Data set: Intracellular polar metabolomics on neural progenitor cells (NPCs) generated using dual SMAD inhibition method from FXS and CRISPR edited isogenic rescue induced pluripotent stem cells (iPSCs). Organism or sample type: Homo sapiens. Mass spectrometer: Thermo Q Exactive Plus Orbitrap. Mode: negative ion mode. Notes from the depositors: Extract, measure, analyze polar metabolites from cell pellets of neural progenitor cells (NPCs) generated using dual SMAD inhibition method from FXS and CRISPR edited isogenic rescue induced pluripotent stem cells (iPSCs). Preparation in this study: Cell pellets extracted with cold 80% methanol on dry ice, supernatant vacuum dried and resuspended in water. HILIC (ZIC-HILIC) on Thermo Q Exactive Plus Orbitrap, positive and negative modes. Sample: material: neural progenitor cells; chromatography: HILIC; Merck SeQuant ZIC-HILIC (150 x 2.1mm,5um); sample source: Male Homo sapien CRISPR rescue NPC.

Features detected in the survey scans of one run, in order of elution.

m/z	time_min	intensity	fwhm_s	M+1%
87.044	8.19	4.4e5	24	-
367.052	8.19	3.2e5	22	22
126.018	8.19	1.8e5	27	-
375.037	8.19	1.8e5	11	-
138.018	8.19	1.6e5	17	-
313.100	8.19	8.7e4	14	-
365.036	8.22	7.6e5	13	-
358.046	8.22	6.6e5	10	-
146.058	8.22	6.0e5	13	-
234.991	8.22	5.9e5	20	-
125.034	8.22	4.8e5	20	-
343.076	8.22	2.0e5	14	30
157.013	8.22	1.9e5	28	-
102.018	8.22	1.8e5	31	-
375.002	8.22	1.6e5	8	-
318.083	8.22	1.6e5	8	-
97.039	8.22	1.6e5	13	-
185.041	8.22	1.5e5	16	-
223.072	8.22	1.3e5	10	-
839.138	8.22	1.2e5	6	-
154.050	8.22	1.2e5	7	-
73.568	8.22	1.1e5	8	-
166.022	8.22	9.6e4	11	-
101.071	8.24	4.4e5	14	-
84.044	8.24	2.1e5	17	-
151.050	8.24	2.0e5	11	-
168.014	8.24	1.8e5	14	-
201.019	8.24	1.3e5	7	-
290.088	8.24	9.6e4	14	-
330.980	8.25	2.3e5	24	-
663.106	8.26	8.5e5	12	23
91.029	8.26	7.4e5	8	-
175.012	8.26	6.6e5	14	-
128.053	8.26	4.2e5	14	-
175.006	8.26	3.9e5	11	-
198.078	8.26	3.3e5	11	-
838.135	8.26	3.1e5	10	-
393.013	8.26	1.3e5	8	11
303.083	8.26	8.0e4	11	-
366.040	8.27	1.1e5	12	-
121.051	8.29	9.8e5	11	-
148.051	8.29	9.8e5	10	-
75.007	8.29	8.4e5	23	-
159.067	8.29	7.3e5	8	-
120.055	8.29	7.3e5	13	-
171.067	8.29	7.0e5	11	-
136.050	8.29	6.9e5	10	-
186.077	8.29	5.7e5	10	-
150.066	8.29	5.1e5	10	-
175.061	8.29	4.3e5	6	-
108.019	8.29	4.3e5	10	-
202.072	8.29	3.9e5	10	-
110.035	8.29	3.9e5	10	-
144.056	8.29	3.4e5	10	-
373.039	8.29	3.3e5	10	27
190.073	8.29	3.3e5	10	-
189.077	8.29	3.3e5	11	-
124.050	8.29	3.1e5	13	-
146.071	8.29	2.6e5	10	-
225.089	8.29	2.6e5	4	-
211.073	8.29	2.4e5	8	-
135.055	8.29	2.4e5	11	-
228.089	8.29	2.2e5	3	-
191.056	8.29	1.7e5	10	-
243.099	8.29	1.6e5	3	-
255.100	8.29	1.6e5	4	-
226.073	8.29	1.6e5	4	-
242.104	8.29	1.5e5	4	-
241.084	8.29	1.5e5	14	-
103.002	8.29	1.4e5	21	-
229.083	8.29	1.3e5	7	-
99.055	8.29	1.2e5	14	-
139.039	8.29	1.2e5	14	-
230.104	8.29	1.1e5	7	-
253.084	8.29	1.1e5	12	-
259.095	8.29	1.0e5	4	-
224.093	8.29	9.9e4	7	-
238.072	8.29	9.9e4	17	-
174.021	8.29	8.9e4	6	-
332.063	8.29	1.2e5	13	-
278.999	8.29	1.2e5	18	-
113.034	8.31	8.1e5	11	-
175.036	8.31	3.0e5	7	-
205.061	8.31	2.5e5	11	-
128.932	8.31	1.5e5	16	-
371.083	8.31	1.5e5	14	7
171.102	8.31	1.4e5	28	-
138.055	8.31	1.1e5	38	-
97.181	8.31	1.0e5	11	-
385.062	8.31	9.6e4	21	-
275.089	8.31	8.0e4	10	-
175.099	8.34	3.9e5	6	-
95.024	8.34	2.8e5	11	-
99.019	8.34	2.2e5	13	-
164.082	8.34	1.3e5	6	-
130.040	8.36	7.9e5	11	-
105.045	8.36	7.4e5	11	-
122.035	8.36	7.3e5	11	-
162.066	8.36	4.3e5	11	-
147.067	8.36	4.3e5	9	-
172.062	8.36	4.0e5	11	-
487.178	8.36	3.5e5	10	20
146.035	8.36	3.3e5	11	-
119.024	8.36	3.2e5	10	-
201.078	8.36	2.6e5	10	-
214.073	8.36	2.4e5	10	-
185.082	8.36	2.4e5	9	-
96.008	8.36	1.6e5	13	-
226.073	8.36	1.5e5	4	-
176.056	8.36	1.4e5	11	-
147.055	8.36	1.2e5	14	-
192.022	8.36	1.1e5	6	-
242.991	8.36	8.9e4	4	-
249.089	8.36	8.3e4	4	-
196.054	8.38	1.7e5	17	-
517.141	8.38	1.6e5	9	42
466.124	8.38	1.4e5	11	-
171.049	8.38	8.3e4	9	-
473.163	8.39	8.8e4	10	-
471.105	8.41	3.0e5	10	13
192.087	8.41	1.8e5	18	-
240.051	8.41	1.5e5	30	-
254.067	8.41	1.4e5	18	-
224.056	8.41	1.3e5	14	-
117.054	8.41	1.2e5	10	-
319.027	8.41	9.5e4	7	-
236.056	8.41	9.1e4	11	-
259.013	8.41	9.0e4	7	-
353.073	8.41	8.6e4	9	-
406.902	8.41	8.4e4	10	-
122.975	8.41	8.2e4	6	-
364.089	8.41	2.4e5	9	22
242.067	8.41	1.3e5	16	-
231.062	8.43	9.5e5	10	-
170.045	8.43	8.9e5	11	-
74.023	8.43	7.7e5	4	-
193.035	8.43	3.2e5	17	-
412.032	8.43	3.0e5	9	-
94.982	8.43	1.6e5	7	-
173.957	8.43	1.5e5	10	-
356.976	8.43	1.5e5	13	-
189.053	8.43	1.2e5	6	-
94.991	8.43	9.0e4	11	-
270.062	8.43	8.5e4	16	-
251.071	8.43	1.7e5	7	-
530.173	8.43	8.9e4	6	-
154.946	8.45	4.3e5	17	-
74.992	8.45	3.3e5	74	-
173.082	8.45	1.7e5	10	-
377.085	8.45	1.4e5	8	-
133.040	8.45	1.3e5	6	-
306.245	8.45	1.1e5	3	-
391.094	8.45	1.1e5	11	-
140.071	8.45	1.1e5	17	-
196.061	8.45	1.1e5	6	-
295.093	8.45	9.9e4	11	-
302.100	8.45	9.4e4	9	-
136.039	8.45	8.1e4	18	-
243.062	8.46	3.6e5	12	-
558.155	8.46	1.1e5	9	-
71.012	8.48	7.3e5	7	-
136.050	8.48	4.1e5	13	-
82.040	8.48	2.9e5	10	-
108.019	8.48	2.4e5	10	-
306.135	8.48	1.5e5	9	-
151.039	8.48	1.5e5	65	-
123.019	8.48	1.3e5	6	-
153.066	8.48	1.2e5	10	-
72.992	8.48	1.1e5	9	-
265.083	8.48	8.6e4	10	-
168.066	8.48	8.2e4	11	-
635.143	8.48	5.8e5	11	-
305.045	8.48	2.3e5	9	-
657.113	8.48	1.3e5	16	32
288.066	8.50	8.4e5	11	13
254.078	8.50	3.3e5	12	-
76.519	8.50	3.0e5	13	-
143.045	8.50	2.1e5	11	-
210.088	8.50	1.8e5	10	-
262.087	8.50	1.6e5	5	-
344.032	8.50	1.5e5	7	-
129.540	8.50	1.5e5	7	-
209.056	8.50	1.3e5	7	-
260.089	8.50	1.1e5	10	-
126.018	8.50	1.1e5	7	-
97.180	8.50	1.0e5	11	-
139.050	8.50	9.9e4	14	-
185.111	8.50	9.7e4	16	-
185.154	8.50	8.0e4	7	-
328.046	8.51	2.2e5	11	-
232.924	8.51	1.2e5	10	-
618.253	8.51	8.8e4	10	-
615.159	8.52	9.2e4	9	-
344.023	8.53	9.3e4	13	-
651.108	8.53	8.3e4	13	-
310.078	8.53	8.2e4	9	-
152.534	8.55	8.9e5	13	-
328.058	8.55	7.6e5	15	9
120.065	8.55	4.8e5	97	-
382.100	8.55	3.3e5	10	16
177.033	8.55	3.0e5	13	-
614.164	8.55	2.6e5	10	-
338.067	8.55	2.3e5	7	-
306.111	8.55	2.2e5	6	-
304.061	8.55	2.1e5	10	-
190.073	8.55	2.0e5	11	-
305.908	8.55	1.7e5	11	-
228.089	8.55	1.7e5	8	-
160.006	8.55	1.5e5	10	-
366.043	8.55	1.4e5	12	-
228.098	8.55	1.4e5	13	-
230.104	8.55	1.1e5	6	-
141.066	8.55	1.1e5	14	-
264.109	8.55	1.1e5	12	-
137.939	8.55	9.8e4	14	-
103.998	8.55	9.6e4	18	-
227.104	8.55	8.7e4	4	-
632.268	8.55	8.0e4	11	-
306.062	8.55	7.5e5	13	-
306.043	8.55	1.7e5	13	-
305.902	8.55	1.7e5	12	-
306.116	8.55	1.4e5	10	-
636.146	8.55	1.3e5	13	-
550.128	8.55	9.7e4	8	-
498.103	8.55	9.4e4	13	-
361.118	8.55	9.4e4	13	-
159.067	8.57	4.9e5	7	-
175.061	8.57	3.1e5	18	-
107.024	8.57	2.2e5	13	-
72.008	8.57	1.8e5	17	-
306.027	8.57	1.5e5	9	-
337.078	8.58	2.9e5	10	-
157.051	8.60	7.9e5	7	-
147.067	8.60	4.4e5	10	-
144.056	8.60	4.2e5	6	-
255.100	8.60	1.5e5	7	-
171.138	8.60	1.5e5	24	-
232.083	8.60	1.4e5	6	-
165.066	8.60	1.4e5	26	-
267.100	8.60	1.3e5	4	-
266.116	8.60	9.4e4	4	-
250.093	8.60	8.6e4	10	-
224.093	8.60	8.4e4	7	-
78.957	8.62	9.3e5	6	-
146.038	8.62	6.9e5	11	-
146.052	8.62	4.6e5	4	-
75.027	8.62	3.8e5	10	-
109.028	8.62	1.7e5	47	-
521.133	8.62	1.5e5	7	-
258.921	8.62	8.6e4	4	-
228.204	8.62	7.9e4	4	-
475.099	8.62	8.2e4	8	-
168.027	8.64	6.9e5	11	-
173.965	8.64	6.4e5	11	-
129.031	8.64	6.0e5	18	-
186.025	8.64	4.0e5	11	-
315.081	8.64	3.3e5	7	11
468.129	8.64	2.9e5	10	-
157.086	8.64	1.1e5	11	-
84.044	8.64	1.0e5	17	-
267.072	8.64	9.8e4	4	-
77.968	8.67	6.4e5	68	-
147.042	8.67	5.6e5	10	-
315.069	8.67	1.8e5	7	-
156.032	8.67	1.2e5	7	-
116.045	8.69	4.0e5	10	-
202.003	8.69	2.0e5	7	-
177.040	8.69	1.7e5	20	-
343.076	8.69	1.6e5	7	-
131.045	8.69	1.0e5	17	-
139.039	8.69	9.5e4	27	-
489.143	8.69	9.5e4	14	-
96.992	8.71	3.9e5	10	-
128.039	8.71	2.1e5	7	-
196.022	8.71	2.0e5	8	-
146.055	8.71	1.5e5	8	-
329.112	8.72	4.4e5	7	9
371.071	8.72	1.0e5	11	17
174.050	8.74	8.9e5	8	-
146.053	8.74	2.0e5	10	-
205.159	8.74	1.4e5	68	-
351.094	8.74	1.3e5	7	-
94.992	8.74	1.2e5	11	-
397.115	8.74	8.2e4	10	-
98.973	8.76	1.8e5	11	-
163.049	8.76	1.4e5	8	-
299.113	8.76	1.3e5	8	-
278.046	8.76	1.1e5	11	-
365.125	8.76	8.9e4	10	-
91.029	8.78	7.9e5	6	-
122.035	8.78	6.7e5	6	-
92.024	8.78	6.5e5	6	-
120.055	8.78	6.4e5	6	-
157.051	8.78	5.8e5	4	-
171.067	8.78	5.5e5	6	-
136.050	8.78	5.4e5	4	-
159.067	8.78	5.0e5	4	-
148.051	8.78	4.8e5	4	-
130.040	8.78	4.7e5	6	-
90.008	8.78	4.6e5	11	-
228.064	8.78	4.5e5	13	13
175.061	8.78	4.2e5	4	-
186.078	8.78	4.1e5	6	-
150.066	8.78	4.1e5	6	-
105.045	8.78	4.0e5	11	-
173.968	8.78	3.9e5	10	-
124.050	8.78	3.4e5	7	-
147.067	8.78	3.3e5	4	-
172.062	8.78	3.1e5	4	-
189.078	8.78	2.8e5	6	-
162.066	8.78	2.6e5	4	-
198.078	8.78	2.5e5	6	-
202.072	8.78	2.5e5	6	-
160.051	8.78	2.4e5	4	-
95.024	8.78	2.3e5	4	-
144.056	8.78	2.3e5	4	-
190.073	8.78	2.2e5	4	-
177.077	8.78	2.2e5	8	-
146.071	8.78	2.2e5	4	-
99.019	8.78	2.1e5	6	-
158.046	8.78	2.0e5	6	-
133.040	8.78	1.9e5	4	-
210.078	8.78	1.8e5	4	-
136.948	8.78	1.7e5	14	-
173.083	8.78	1.6e5	4	-
98.035	8.78	1.4e5	13	-
185.082	8.78	1.4e5	6	-
123.992	8.78	1.4e5	13	-
141.066	8.78	1.1e5	16	-
226.048	8.78	1.1e5	12	-
243.075	8.78	1.0e5	7	-
108.055	8.78	9.7e4	6	-
113.034	8.78	8.4e4	7	-
548.192	8.79	3.0e5	8	17
427.125	8.79	1.7e5	8	13
118.040	8.81	8.5e5	6	-
71.012	8.81	4.8e5	6	-
174.018	8.81	4.2e5	7	-
160.060	8.81	4.2e5	13	-
245.062	8.81	4.1e5	11	25
174.066	8.81	2.5e5	6	-
119.024	8.81	1.5e5	6	-
138.019	8.81	1.2e5	67	-
229.084	8.81	1.1e5	6	-
131.081	8.81	1.0e5	11	-
251.105	8.81	9.2e4	4	-
152.926	8.81	9.1e4	6	-
199.062	8.81	9.0e4	6	-
167.034	8.83	1.1e5	20	-
174.071	8.83	8.8e4	6	-
133.026	8.85	1.4e5	7	-
94.976	8.85	1.1e5	6	-
134.041	8.85	1.0e5	27	-
290.034	8.86	7.2e5	11	13
162.040	8.88	7.7e5	14	-
300.049	8.88	5.4e5	13	13
174.048	8.88	4.8e5	4	-
91.029	8.88	2.6e5	6	-
217.082	8.90	1.6e5	9	-
123.901	8.90	1.2e5	17	-
171.006	8.93	6.0e5	13	-
334.126	8.93	2.4e5	10	16
165.018	8.93	1.2e5	37	-
158.126	8.93	8.2e4	11	-
145.061	8.95	7.1e5	26	-
96.976	8.95	5.8e5	20	-
195.050	8.95	2.9e5	10	-
192.087	8.95	2.3e5	11	-
161.008	8.95	2.1e5	10	-
174.066	8.95	1.2e5	7	-
174.017	8.95	1.1e5	6	-
215.067	8.95	1.0e5	10	-
174.954	8.95	1.0e5	11	-
183.066	8.95	9.4e4	11	-
191.057	8.95	8.7e4	7	-
269.089	8.95	8.1e4	9	-
173.957	8.97	1.3e5	10	-
154.061	8.97	1.2e5	24	-
177.077	8.97	1.2e5	9	-
236.077	8.97	1.1e5	9	-
187.024	8.97	1.1e5	11	-
119.024	8.97	9.9e4	9	-
144.029	8.97	8.0e4	9	-
308.099	8.98	3.7e5	7	16
232.924	8.98	1.7e5	7	-
129.031	9.00	4.5e5	21	-
190.017	9.00	3.4e5	10	-
454.572	9.00	2.0e5	9	28
233.078	9.00	1.6e5	7	-
247.093	9.00	1.3e5	7	-
203.067	9.00	1.3e5	23	-
194.905	9.00	1.1e5	29	-
238.039	9.00	8.5e4	9	-
466.002	9.00	1.4e5	16	24
99.007	9.02	6.9e5	10	-
259.022	9.02	3.9e5	9	-
273.038	9.02	3.6e5	16	16
191.997	9.02	1.2e5	6	-
337.000	9.02	9.8e4	7	-
139.006	9.02	9.0e4	19	-
